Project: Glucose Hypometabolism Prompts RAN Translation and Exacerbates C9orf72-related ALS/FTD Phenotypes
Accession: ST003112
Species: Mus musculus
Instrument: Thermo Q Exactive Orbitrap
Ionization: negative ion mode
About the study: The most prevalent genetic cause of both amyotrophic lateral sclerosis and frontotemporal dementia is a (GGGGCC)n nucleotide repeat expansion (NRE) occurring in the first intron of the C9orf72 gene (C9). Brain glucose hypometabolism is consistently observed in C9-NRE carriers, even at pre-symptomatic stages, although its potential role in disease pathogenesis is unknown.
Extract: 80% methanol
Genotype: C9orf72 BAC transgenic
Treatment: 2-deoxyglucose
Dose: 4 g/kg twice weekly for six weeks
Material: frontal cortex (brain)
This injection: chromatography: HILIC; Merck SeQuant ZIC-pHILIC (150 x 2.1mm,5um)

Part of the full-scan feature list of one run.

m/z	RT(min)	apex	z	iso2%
344.038	12.26	1.2e6	1	3
168.991	12.28	9.2e5	-	-
155.002	12.30	1.9e6	-	-
112.051	12.30	7.4e5	1	-
89.024	12.34	6.4e6	-	-
96.969	12.34	2.3e6	-	-
141.017	12.34	1.7e6	-	-
606.074	12.36	4.0e6	1	5
347.039	12.36	1.6e6	1	2
404.060	12.36	3.9e5	1	-
119.035	12.38	5.8e6	-	-
87.009	12.38	4.4e5	-	-
78.959	12.40	1.6e6	-	-
88.004	12.40	6.2e5	-	-
272.017	12.42	1.3e6	1	-
445.016	12.42	4.0e5	1	-
288.996	12.42	3.5e5	-	-
326.988	12.44	1.8e6	1	3
96.969	12.46	5.7e7	1	1
229.011	12.46	2.8e6	1	2
174.947	12.46	1.2e6	-	-
414.845	12.46	1.1e6	1	-
178.972	12.46	7.5e5	-	-
216.928	12.46	5.2e5	-	-
156.990	12.46	5.0e5	-	-
610.799	12.46	3.9e5	1	-
194.946	12.48	6.1e7	1	2
176.936	12.48	2.0e7	1	2
292.923	12.48	1.6e7	1	3
78.959	12.48	3.1e6	-	-
390.900	12.48	1.7e6	-	-
73.029	12.48	7.7e5	-	-
101.024	12.48	7.7e5	-	-
132.946	12.48	4.8e5	-	-
314.905	12.48	4.7e5	-	-
488.877	12.48	3.7e5	-	-
512.822	12.51	1.4e6	1	5
96.969	12.53	5.4e7	1	1
214.996	12.53	4.4e5	-	-
322.044	12.53	4.3e5	1	-
412.882	12.53	4.2e5	-	-
117.019	12.55	4.3e7	1	1
89.024	12.55	6.0e6	-	-
99.009	12.55	5.1e5	1	-
73.029	12.57	1.0e6	1	-
147.030	12.59	1.6e7	1	1
129.019	12.59	1.9e6	1	-
245.006	12.59	5.8e5	1	-
303.052	12.59	3.9e5	1	-
89.024	12.61	5.8e6	-	-
259.022	12.63	1.3e6	1	-
130.087	12.63	6.7e5	-	-
356.999	12.65	6.5e5	1	4
196.894	12.65	5.1e5	-	-
560.139	12.67	6.6e5	1	4
116.072	12.69	4.6e5	-	-
112.985	12.78	3.7e5	-	-
89.024	12.82	5.9e6	-	-
334.879	12.84	5.6e5	1	3
387.010	12.84	4.9e5	1	-
289.033	12.87	1.3e6	1	2
89.024	12.89	5.3e6	-	-
207.014	12.89	1.1e6	1	2
135.030	12.95	2.7e6	1	-
89.024	12.97	4.7e6	-	-
254.913	12.97	1.4e6	-	-
103.004	12.97	1.1e6	1	-
89.024	12.99	5.0e6	-	-
314.880	12.99	6.2e5	-	-
145.014	13.04	1.1e6	1	-
101.024	13.04	9.0e5	-	-
241.012	13.06	6.0e5	1	-
115.003	13.10	2.1e6	-	-
88.004	13.12	5.4e5	-	-
230.991	13.16	4.0e5	-	-
71.014	13.16	3.9e5	-	-
89.024	13.18	5.5e6	-	-
133.009	13.18	1.1e6	-	-
133.009	13.18	9.5e5	-	-
362.050	13.21	4.0e6	1	2
155.001	13.21	1.7e6	-	-
133.014	13.23	1.6e8	1	1
275.021	13.23	8.1e6	1	2
308.992	13.23	2.2e6	1	3
274.025	13.23	1.8e6	-	-
386.969	13.23	1.3e6	1	-
133.010	13.27	8.3e5	-	-
124.040	13.27	4.4e5	-	-
565.047	13.31	2.1e6	1	5
316.954	13.31	3.5e5	-	-
89.024	13.33	5.3e6	-	-
155.002	13.37	1.6e6	-	-
314.965	13.37	1.0e6	1	5
115.004	13.41	1.3e7	1	1
71.014	13.41	6.2e5	1	-
236.988	13.46	7.0e5	1	4
275.088	13.52	3.6e6	1	2
229.035	13.52	4.0e5	1	-
259.022	13.63	2.2e6	1	2
89.024	13.65	5.1e6	-	-
129.019	13.67	4.0e5	-	-
207.014	13.74	1.7e6	-	-
135.030	13.76	4.4e6	1	-
611.144	13.76	7.9e5	1	8
89.024	13.85	4.7e6	-	-
247.057	13.85	4.6e5	1	3
184.985	13.91	4.1e5	-	-
174.947	13.93	7.1e5	-	-
252.924	13.96	6.9e5	-	-
89.024	13.98	4.9e6	-	-
89.024	14.05	4.2e6	-	-
236.023	14.05	2.7e6	1	4
88.004	14.22	5.8e5	1	-
325.065	14.24	4.0e5	1	-
303.083	14.26	2.0e7	1	2
285.073	14.26	3.9e6	1	2
607.174	14.26	3.7e6	1	6
401.060	14.26	2.9e6	1	3
112.051	14.28	5.4e5	-	-
89.024	14.30	4.9e6	-	-
155.002	14.30	1.6e6	-	-
205.035	14.32	6.3e5	1	-
88.004	14.34	5.5e5	-	-
353.004	14.34	5.0e5	1	4
89.024	14.43	4.6e6	-	-
261.072	14.43	7.3e5	1	-
289.068	14.49	1.3e6	1	2
247.057	14.49	8.0e5	1	3
96.960	14.51	6.4e5	-	-
88.988	14.53	6.1e5	-	-
96.960	14.56	2.3e6	-	-
166.975	14.58	6.4e5	1	-
96.960	14.62	4.4e6	-	-
401.050	14.62	1.2e6	1	4
442.017	14.62	4.5e5	-	-
96.960	14.67	4.7e6	-	-
270.925	14.67	2.3e6	-	-
348.902	14.67	9.2e5	1	12
252.915	14.67	9.0e5	-	-
194.927	14.67	8.5e5	-	-
174.937	14.67	8.4e5	-	-
336.016	14.69	7.2e5	1	5
174.947	14.82	3.9e5	-	-
252.924	14.82	3.6e5	-	-
138.971	14.91	8.0e6	1	5
306.076	14.97	8.0e5	-	-
172.958	15.04	7.6e5	-	-
145.098	15.06	1.3e6	1	-
124.040	15.15	4.4e5	-	-
173.009	15.19	8.9e6	1	1
129.019	15.19	2.9e6	1	1
101.024	15.19	6.6e5	-	-
111.009	15.21	1.6e6	1	-
89.024	15.23	4.0e6	-	-
191.019	15.28	4.0e7	-	-
372.970	15.28	9.7e5	1	-
87.009	15.28	4.7e5	-	-
89.024	15.30	4.7e6	-	-
177.040	15.30	2.0e6	-	-
155.002	15.30	1.6e6	-	-
101.024	15.30	6.6e5	-	-
88.004	15.30	5.7e5	-	-
192.023	15.34	2.7e6	1	-
294.993	15.34	7.6e5	1	-
205.035	15.43	1.3e6	1	2
422.087	15.45	4.5e5	1	-
88.004	15.53	5.4e5	-	-
173.104	15.55	2.5e6	1	-
155.002	15.55	1.6e6	-	-
230.529	15.55	4.9e5	2	-
128.035	15.59	2.7e6	-	-
179.014	15.62	4.9e5	-	-
179.014	15.72	5.0e5	-	-
89.024	15.76	4.4e6	-	-
112.052	15.81	4.5e5	-	-
147.030	15.96	3.6e5	-	-
89.024	16.09	4.2e6	-	-
89.024	16.23	4.2e6	-	-
173.009	16.29	1.3e6	1	1
129.019	16.31	2.1e6	1	1
155.002	16.36	1.6e6	-	-
89.024	16.49	4.3e6	-	-
96.969	16.49	5.9e5	-	-
88.004	16.52	5.5e5	-	-
232.979	16.65	5.1e5	-	-
172.958	16.85	1.7e6	-	-
89.024	16.88	4.8e6	-	-
141.017	16.99	4.2e6	1	-
96.969	17.12	5.5e5	-	-
177.040	17.15	2.1e6	-	-
99.006	17.24	5.3e5	-	-
194.906	17.42	9.8e5	-	-
320.062	17.46	4.8e5	1	-
96.969	17.51	5.3e5	-	-
124.040	17.51	4.9e5	-	-
89.024	17.53	4.6e6	-	-
